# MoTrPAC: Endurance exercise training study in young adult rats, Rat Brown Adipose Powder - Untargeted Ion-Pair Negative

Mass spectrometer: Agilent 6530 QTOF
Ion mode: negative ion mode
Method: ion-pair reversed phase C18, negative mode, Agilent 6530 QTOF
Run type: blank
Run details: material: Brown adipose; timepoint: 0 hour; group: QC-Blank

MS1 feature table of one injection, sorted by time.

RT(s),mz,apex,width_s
912,681.109,1.3e3,9
912,1080.951,1.3e3,18
913,225.926,1.6e3,13
914,1038.017,3.5e3,35
914,425.257,3.3e3,6
914,604.360,3.3e3,5
914,1122.997,2.8e3,35
914,692.315,2.3e3,8
914,954.252,2.3e3,8
914,301.216,1.8e3,5
914,862.269,1.8e3,5
914,777.291,1.5e3,5
914,947.242,1.4e3,5
915,953.040,3.6e3,20
915,868.063,3.2e3,19
915,469.285,2.8e3,7
915,910.995,1.6e3,18
915,668.315,1.5e3,6
915,1124.208,1.5e3,12
916,528.474,4.1e3,17
916,580.362,2.9e3,5
917,1159.427,1.6e3,7
917,299.201,1.3e3,5
918,353.217,2.4e3,8
918,834.533,1.7e3,6
918,905.492,1.6e3,8
919,806.500,4.2e3,7
919,480.309,3.6e3,7
919,820.516,3.2e3,7
919,722.534,3.1e3,4
919,1049.677,2.9e3,5
919,1023.486,2.7e3,8
919,792.485,1.7e3,6
919,62.987,1.6e3,33
919,540.332,1.5e3,8
919,309.204,1.5e3,6
919,990.473,1.3e3,8
920,891.479,1.9e3,7
920,724.301,1.8e3,6
920,721.326,1.6e3,6
